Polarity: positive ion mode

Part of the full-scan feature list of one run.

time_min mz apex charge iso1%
1.42 706.069 4.8e1 - -
1.43 816.164 6.9e1 - -
1.43 155.970 3.7e1 - -
1.43 412.952 3.6e1 - -
1.44 104.051 5.0e1 - -
1.44 707.078 4.1e1 - -
1.44 1082.047 3.7e1 - -
1.45 162.019 8.2e1 - -
1.45 707.068 5.9e1 - -
1.45 721.031 5.8e1 - -
1.45 340.075 7.2e1 1 20
1.45 721.043 6.3e1 - -
1.46 705.070 1.4e2 - -
1.47 233.055 1.0e2 - -
1.47 251.066 5.3e1 - -
1.47 245.054 3.4e1 - -
1.49 667.114 7.5e1 - -
1.49 1080.066 7.4e1 1 59
1.51 158.960 3.3e1 - -
1.51 415.950 3.8e1 - -
1.52 1023.135 1.4e2 1 43
1.52 665.099 5.4e1 - -
1.52 972.177 4.7e1 - -
1.52 315.992 3.4e1 - -
1.55 678.056 4.9e1 - -
1.55 1051.068 4.5e1 - -
1.56 454.982 5.1e1 - -
1.56 319.039 5.0e1 - -
1.56 663.067 1.3e2 - -
1.56 450.012 3.5e1 - -
1.56 567.042 3.5e1 - -
1.57 576.005 1.3e2 - -
1.58 287.966 1.4e2 1 19
1.58 642.108 3.2e1 - -
1.59 692.023 7.6e1 - -
1.60 693.028 1.5e2 1 36
1.60 1102.057 6.9e1 1 51
1.60 1116.051 3.2e1 - -
1.61 397.988 9.0e1 1 18
1.61 567.034 6.5e1 - -
1.61 918.186 5.8e1 - -
1.61 1055.077 4.9e1 - -
1.61 1078.089 4.7e1 - -
1.61 889.010 4.7e1 - -
1.61 1411.092 4.5e1 - -
1.61 559.149 3.3e1 - -
1.61 736.108 3.2e1 - -
1.62 972.175 7.1e1 - -
1.62 757.023 5.9e1 1 34
1.62 1022.108 5.5e1 1 69
1.62 661.091 5.3e1 - -
1.62 679.062 5.3e1 - -
1.62 145.048 4.4e1 - -
1.62 998.141 1.0e2 1 46
1.62 695.027 6.2e1 - -
1.62 302.061 4.7e1 - -
1.63 678.066 5.9e1 - -
1.63 1411.118 5.1e1 - -
1.64 646.994 4.3e1 - -
1.64 335.996 3.3e1 - -
1.64 262.070 3.3e1 - -
1.65 451.019 3.8e1 - -
1.66 972.188 7.4e1 1 44
1.67 334.998 4.5e1 - -
1.68 304.038 9.3e1 - -
1.69 130.050 8.1e1 - -
1.70 415.954 3.2e1 - -
1.72 228.964 6.2e1 - -
1.72 326.959 5.1e1 1 26
1.76 502.104 3.4e1 - -
1.80 270.092 1.0e2 - -
1.80 158.960 8.4e1 - -
1.81 307.074 1.3e2 - -
1.81 124.038 6.0e1 - -
1.84 173.138 8.8e1 - -
1.84 128.947 3.9e1 - -
1.85 322.098 5.4e1 - -
1.85 470.102 5.3e1 - -
1.85 186.955 3.7e1 - -
1.85 471.103 3.5e1 - -
1.87 482.099 7.7e1 1 31
1.88 972.179 8.5e1 - -
1.89 298.560 1.2e2 2 35
1.89 666.057 9.0e1 - -
1.89 275.559 8.6e1 - -
1.89 269.560 6.1e1 - -
1.89 334.027 5.7e1 - -
1.89 243.047 5.4e1 1 15
1.89 165.052 1.4e2 - -
1.89 666.062 1.0e2 1 62
1.89 409.077 8.9e1 - -
1.89 136.073 8.2e1 - -
1.89 309.075 4.7e1 - -
1.89 101.023 4.1e1 - -
1.89 245.054 3.5e1 - -
1.90 319.055 4.0e1 - -
1.94 241.147 6.2e1 - -
1.97 306.142 6.8e1 - -
2.00 141.956 1.3e2 - -
2.00 176.035 4.8e1 - -
2.00 241.151 4.4e1 - -
2.01 138.088 6.4e1 - -
2.04 116.069 7.0e1 - -
2.05 164.072 1.0e2 - -
2.05 152.054 3.5e1 - -
2.08 392.107 4.9e1 - -
2.08 102.127 3.4e1 - -
2.09 140.030 6.2e1 - -
2.09 366.122 3.8e1 - -
2.17 229.152 4.4e1 - -
2.20 307.067 6.5e1 - -
2.20 124.037 3.6e1 - -
2.22 186.954 4.8e1 - -
2.24 692.089 5.2e1 - -
2.25 427.966 7.1e1 - -
2.25 318.046 6.6e1 - -
2.25 319.042 4.4e1 - -
2.25 303.078 4.1e1 - -
2.26 132.046 1.5e2 1 9
2.26 347.006 7.5e1 - -
2.26 294.096 4.5e1 - -
2.26 229.103 4.2e1 - -
2.27 427.972 5.9e1 - -
2.27 233.978 3.3e1 - -
2.29 323.057 9.0e1 2 33
2.32 113.962 1.3e2 - -
2.34 186.955 5.4e1 - -
2.37 403.110 1.6e2 - -
2.37 146.057 8.4e1 - -
2.38 130.005 3.7e1 - -
2.38 191.079 4.4e1 - -
2.41 209.039 1.3e2 - -
2.41 227.073 6.6e1 - -
2.43 192.064 1.2e2 - -
2.43 303.985 7.9e1 - -
2.43 508.133 7.4e1 - -
2.43 381.051 6.2e1 - -
2.43 397.022 5.6e1 - -
2.43 367.061 4.1e1 - -
2.43 302.121 3.5e1 - -
2.44 396.009 5.9e1 - -
2.44 117.036 5.5e1 - -
2.45 125.021 5.0e1 - -
2.46 186.953 5.2e1 - -
2.47 247.127 7.9e1 - -
2.47 275.108 4.2e1 - -
2.47 306.036 3.4e1 - -
2.51 327.042 4.1e1 - -
2.53 127.037 9.0e1 - -
2.53 750.034 7.4e1 - -
2.54 462.966 5.9e1 - -
2.54 735.111 5.2e1 - -
2.55 148.021 1.6e2 1 11
2.55 463.953 8.5e1 - -
2.55 460.950 8.0e1 - -
2.55 433.006 3.8e1 - -
2.55 382.998 3.8e1 - -
2.57 121.083 1.2e2 - -
2.57 485.203 9.8e1 - -
2.57 131.047 5.4e1 1 12
2.57 103.052 3.4e1 - -
2.58 369.123 4.8e1 - -
2.58 149.059 3.5e1 - -
2.60 344.079 1.0e2 - -
2.63 186.956 5.2e1 - -
2.64 158.077 8.5e1 - -
2.64 365.176 4.4e1 - -
2.66 369.993 4.5e1 - -
2.66 358.082 3.9e1 - -
2.66 195.118 4.0e1 - -
2.68 162.051 3.8e1 - -
2.70 158.000 1.1e2 - -
2.74 209.119 3.5e1 - -
2.75 282.974 1.0e2 - -
2.75 228.045 5.5e1 - -
2.75 182.040 4.7e1 - -
2.76 206.041 6.3e1 - -
2.76 253.061 3.4e1 - -
2.78 186.953 5.1e1 1 18
2.82 283.074 8.0e1 - -
2.82 574.090 6.5e1 - -
2.82 174.967 5.5e1 - -
2.82 375.030 3.8e1 - -
2.83 188.107 1.6e2 - -
2.84 453.049 3.9e1 - -
2.88 130.006 5.2e1 - -
2.89 319.124 4.8e1 - -
2.91 186.956 5.3e1 - -
2.92 128.950 6.7e1 - -
2.98 284.991 5.8e1 - -
2.99 434.004 8.9e1 - -
2.99 435.014 6.9e1 - -
2.99 285.989 5.1e1 - -
2.99 244.970 3.5e1 - -
3.01 310.153 8.9e1 2 43
3.05 298.097 5.1e1 - -
3.08 186.953 5.2e1 - -
3.09 102.012 4.2e1 - -
3.09 158.959 1.6e2 1 11
3.15 334.032 1.1e2 - -
3.15 117.088 6.2e1 - -
3.18 186.956 4.8e1 - -
3.19 382.010 6.8e1 - -
3.19 102.011 3.8e1 - -
3.20 339.979 1.0e2 - -
3.20 155.032 8.5e1 - -
3.20 381.006 5.1e1 - -
3.20 398.057 4.2e1 - -
3.20 137.023 5.8e1 - -
3.22 281.097 3.3e1 - -
3.24 189.070 1.3e2 - -
3.24 102.014 4.4e1 - -
3.24 146.058 3.5e1 - -
3.25 111.018 3.9e1 - -
3.25 209.087 3.7e1 - -
3.31 186.953 5.3e1 - -
3.34 1040.131 9.2e1 - -
3.34 550.031 6.7e1 - -
3.34 234.095 6.4e1 - -
3.34 518.067 4.7e1 - -
3.34 436.136 4.6e1 - -
3.34 438.111 4.4e1 - -
3.34 960.176 3.6e1 - -
3.35 996.086 7.3e1 - -
3.35 916.121 4.7e1 - -
3.35 306.024 4.2e1 - -
3.35 452.107 3.7e1 - -
3.36 942.164 1.5e2 - -
3.36 203.126 1.3e2 - -
3.36 185.118 1.1e2 - -
3.36 737.207 8.7e1 - -
3.36 871.085 8.2e1 1 51
3.36 623.164 7.8e1 - -
3.36 239.044 6.9e1 - -
3.36 204.121 6.2e1 - -
3.36 368.097 5.4e1 - -
3.36 138.125 5.0e1 - -
3.36 745.098 4.6e1 - -
3.36 754.074 4.4e1 - -
3.36 532.061 3.6e1 - -
3.36 1311.276 3.3e1 - -
3.37 209.054 1.2e2 - -
3.37 499.162 9.3e1 - -
3.37 449.058 8.7e1 1 32
3.37 131.069 8.0e1 - -
3.37 950.032 7.0e1 - -
3.37 189.046 6.4e1 - -
3.37 753.079 5.7e1 - -
3.37 351.100 4.8e1 - -
3.37 352.083 4.5e1 - -
3.37 393.064 8.3e1 - -
3.37 367.091 5.2e1 - -
3.37 391.089 4.3e1 - -
3.38 259.118 5.6e1 - -
3.42 404.145 1.4e2 - -
3.42 353.999 7.5e1 - -
3.42 341.131 5.8e1 - -
3.43 441.035 6.1e1 - -
3.44 440.032 1.1e2 - -
3.45 111.017 4.4e1 - -
3.47 141.957 7.8e1 - -
3.48 370.114 3.6e1 - -
3.49 310.143 4.1e1 - -
3.51 457.098 5.1e1 - -
3.52 307.171 1.3e2 - -
3.53 158.000 1.0e2 - -
3.53 130.965 8.5e1 1 9
3.53 102.012 5.3e1 - -
3.53 351.101 4.5e1 - -
3.56 757.207 1.3e2 - -
3.59 611.145 4.6e1 1 33
3.59 344.222 5.1e1 - -
3.66 128.949 7.0e1 - -
3.69 386.108 4.4e1 - -
3.70 130.157 6.6e1 - -
3.70 186.955 5.8e1 - -
3.70 125.022 5.4e1 - -
3.70 351.102 3.6e1 - -
3.72 353.128 3.7e1 - -
3.73 835.151 3.3e1 - -
3.74 440.141 1.6e2 - -
3.74 422.129 1.1e2 - -
3.74 405.206 7.4e1 - -
3.74 795.131 4.9e1 - -
3.75 441.138 4.7e1 - -
3.78 1137.275 4.8e1 1 47
3.80 521.192 7.9e1 - -
3.80 186.956 5.3e1 - -
3.81 293.114 4.5e1 - -
3.81 236.130 5.6e1 - -
3.82 398.175 9.4e1 - -
3.82 388.244 7.1e1 - -
3.82 602.077 5.1e1 - -
3.82 371.221 4.6e1 - -
3.83 549.169 1.5e2 - -
3.83 325.107 9.5e1 - -
3.83 1059.232 7.1e1 1 61
3.83 432.186 5.9e1 - -
3.83 993.749 5.7e1 2 96
3.83 1212.266 5.1e1 - -
3.83 233.079 5.1e1 - -
3.83 534.226 4.7e1 - -
3.83 573.137 4.2e1 - -
3.83 603.095 3.6e1 - -
3.84 425.077 1.5e2 1 27
3.84 409.100 1.5e2 - -
3.84 487.044 1.3e2 1 19
3.84 673.113 1.2e2 - -
3.84 773.231 1.1e2 - -
3.84 797.203 8.9e1 - -
3.84 609.135 7.8e1 - -
3.84 811.206 7.4e1 - -
3.84 482.047 5.3e1 - -
3.84 145.050 3.9e1 - -
3.84 599.644 3.5e1 - -
3.84 406.087 3.4e1 - -
3.85 174.966 6.2e1 - -
3.85 811.182 4.5e1 - -
3.85 739.196 3.4e1 - -
3.86 403.114 4.3e1 - -
3.87 382.092 7.3e1 - -
3.87 595.149 5.3e1 - -
3.87 385.105 5.0e1 - -
3.87 177.073 4.5e1 - -
3.88 452.024 1.2e2 - -
3.88 308.108 8.0e1 - -
3.88 1010.056 5.8e1 - -
3.88 403.108 4.3e1 - -
3.89 269.054 6.9e1 - -
3.89 479.070 6.5e1 - -
3.89 453.034 4.7e1 - -
3.89 487.185 3.6e1 - -
3.92 355.172 1.4e2 - -
3.93 141.955 4.6e1 - -
3.96 128.951 5.4e1 - -
3.97 224.062 1.0e2 - -
3.97 453.151 3.6e1 - -
3.97 411.080 1.5e2 1 15
3.97 795.222 1.0e2 1 55
3.97 432.182 8.2e1 - -
3.97 226.080 6.5e1 - -
3.97 320.013 4.6e1 - -
3.98 425.075 1.3e2 - -
3.98 208.067 1.3e2 - -
3.98 409.102 1.2e2 1 24
3.98 387.117 4.7e1 - -
3.98 449.101 4.3e1 - -
3.99 341.130 1.1e2 - -
3.99 338.004 5.1e1 - -
4.00 700.264 6.8e1 - -
4.00 208.141 3.7e1 - -
4.01 1257.337 9.6e1 1 64
4.01 225.141 5.0e1 - -
4.02 440.105 7.9e1 - -
4.02 191.032 6.3e1 - -
4.03 432.269 1.2e2 - -
4.03 355.113 6.6e1 - -
4.03 373.120 5.5e1 - -
4.03 354.111 4.4e1 - -
4.03 838.378 4.3e1 - -
4.03 395.045 3.3e1 - -
4.05 489.169 6.3e1 - -
4.08 113.962 1.3e2 - -
4.08 503.185 4.4e1 - -
4.09 757.213 8.3e1 1 33
4.13 369.106 4.0e1 - -
4.15 128.948 6.9e1 - -
4.15 1182.270 3.4e1 - -
4.15 1342.307 3.2e1 - -
4.16 207.062 1.4e2 - -
4.16 1347.330 6.0e1 - -
4.16 1181.296 4.0e1 - -
4.16 1376.331 3.2e1 - -
4.17 698.619 7.3e1 2 86
4.18 355.116 3.4e1 - -
4.18 154.985 3.3e1 - -
4.19 1373.352 3.2e1 - -
4.20 193.046 1.3e2 - -
4.21 476.299 9.5e1 - -
4.25 520.168 5.0e1 - -
4.25 648.068 7.4e1 1 56
4.25 617.132 3.4e1 - -
4.26 487.027 4.9e1 - -
4.27 417.063 1.1e2 1 39
4.27 377.045 1.1e2 - -
4.27 971.189 5.0e1 - -
4.27 249.055 4.3e1 - -
4.27 145.047 4.0e1 - -
4.27 301.965 3.6e1 - -
4.28 345.108 1.3e2 - -
4.28 669.204 1.2e2 - -
4.28 361.084 1.2e2 - -
4.28 991.321 9.5e1 - -
4.28 461.083 9.1e1 - -
4.28 376.038 8.3e1 - -
4.28 109.028 7.5e1 - -
4.28 624.088 4.2e1 - -
4.28 1022.290 3.9e1 - -
4.28 612.158 3.7e1 - -
4.29 273.013 4.3e1 - -
